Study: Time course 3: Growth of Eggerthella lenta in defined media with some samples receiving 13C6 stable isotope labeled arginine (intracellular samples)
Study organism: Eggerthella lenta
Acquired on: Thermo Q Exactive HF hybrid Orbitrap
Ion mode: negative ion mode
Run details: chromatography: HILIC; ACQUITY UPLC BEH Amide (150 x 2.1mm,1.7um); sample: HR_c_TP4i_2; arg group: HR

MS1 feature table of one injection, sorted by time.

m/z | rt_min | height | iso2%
187.871 | 6.44 | 2.5e4 | -
341.836 | 6.44 | 2.3e4 | -
146.969 | 6.44 | 2.0e4 | -
145.070 | 6.44 | 1.8e4 | -
240.856 | 6.44 | 1.6e4 | -
160.834 | 6.44 | 1.6e4 | -
404.847 | 6.44 | 1.4e4 | -
118.051 | 6.45 | 1.6e5 | -
130.051 | 6.45 | 1.4e5 | -
102.957 | 6.45 | 5.1e4 | -
187.907 | 6.45 | 4.7e4 | -
248.887 | 6.45 | 3.5e4 | -
173.004 | 6.45 | 3.1e4 | -
92.920 | 6.45 | 3.0e4 | -
472.834 | 6.45 | 2.7e4 | -
316.875 | 6.45 | 2.1e4 | -
91.000 | 6.45 | 1.7e4 | -
208.935 | 6.45 | 1.6e4 | -
386.842 | 6.46 | 1.2e5 | -
91.019 | 6.46 | 5.5e4 | -
189.907 | 6.46 | 3.2e4 | -
164.957 | 6.46 | 1.8e4 | -
134.894 | 6.46 | 1.8e4 | -
148.970 | 6.46 | 1.6e4 | -
98.907 | 6.47 | 3.7e4 | -
168.981 | 6.47 | 2.3e4 | -
132.897 | 6.47 | 1.5e4 | -
273.891 | 6.51 | 1.7e4 | -
189.813 | 6.51 | 1.5e4 | -
235.954 | 6.51 | 1.3e4 | -
187.853 | 6.53 | 2.1e4 | -
289.886 | 6.53 | 1.4e4 | -
182.897 | 6.54 | 7.1e4 | -
138.860 | 6.54 | 4.6e4 | -
178.904 | 6.54 | 1.8e4 | -
335.891 | 6.55 | 7.5e4 | -
123.902 | 6.55 | 3.7e4 | -
145.862 | 6.55 | 3.1e4 | -
174.865 | 6.55 | 3.0e4 | -
91.007 | 6.55 | 2.3e4 | -
196.894 | 6.55 | 2.2e4 | -
168.876 | 6.55 | 1.9e4 | -
194.906 | 6.55 | 1.5e4 | -
112.964 | 6.55 | 1.4e4 | -
172.868 | 6.56 | 2.1e5 | -
126.881 | 6.56 | 1.7e5 | -
128.878 | 6.56 | 1.1e5 | -
325.863 | 6.56 | 6.6e4 | -
189.809 | 6.56 | 3.3e4 | -
321.904 | 6.56 | 3.0e4 | -
139.873 | 6.56 | 2.8e4 | -
229.874 | 6.56 | 2.7e4 | -
327.859 | 6.56 | 2.5e4 | -
174.956 | 6.56 | 2.4e4 | -
279.857 | 6.56 | 2.0e4 | -
177.903 | 6.56 | 1.7e4 | -
357.881 | 6.57 | 4.1e4 | -
225.898 | 6.57 | 3.0e4 | -
205.894 | 6.58 | 4.5e4 | -
221.903 | 6.59 | 1.2e5 | -
159.845 | 6.59 | 8.5e4 | -
165.837 | 6.59 | 6.9e4 | -
96.922 | 6.59 | 6.2e4 | -
285.814 | 6.61 | 1.7e5 | -
283.817 | 6.61 | 1.6e5 | -
63.956 | 6.61 | 1.4e5 | -
160.881 | 6.61 | 1.1e5 | -
220.853 | 6.61 | 9.2e4 | -
162.879 | 6.61 | 9.1e4 | -
70.946 | 6.61 | 9.1e4 | -
72.943 | 6.61 | 7.6e4 | -
220.845 | 6.61 | 6.7e4 | -
87.973 | 6.61 | 4.9e4 | -
64.955 | 6.61 | 4.8e4 | -
177.845 | 6.61 | 3.3e4 | -
199.814 | 6.63 | 1.8e5 | -
160.804 | 6.63 | 1.4e5 | -
64.455 | 6.63 | 1.3e5 | -
162.801 | 6.63 | 1.2e5 | -
63.957 | 6.63 | 1.1e5 | -
64.456 | 6.63 | 1.0e5 | -
215.877 | 6.63 | 9.6e4 | -
140.976 | 6.63 | 7.5e4 | -
222.850 | 6.63 | 6.8e4 | -
184.877 | 6.63 | 6.7e4 | -
254.827 | 6.63 | 5.9e4 | -
191.817 | 6.63 | 5.4e4 | -
166.866 | 6.63 | 5.3e4 | -
265.887 | 6.63 | 4.1e4 | -
211.874 | 6.63 | 3.8e4 | -
64.955 | 6.63 | 3.4e4 | -
82.972 | 6.64 | 1.6e5 | -
234.851 | 6.64 | 1.4e5 | -
158.863 | 6.64 | 9.3e4 | -
223.840 | 6.64 | 8.0e4 | -
217.850 | 6.64 | 4.7e4 | -
134.943 | 6.64 | 3.8e4 | -
199.794 | 6.65 | 1.8e5 | -
170.848 | 6.65 | 1.8e5 | -
301.863 | 6.65 | 1.6e5 | -
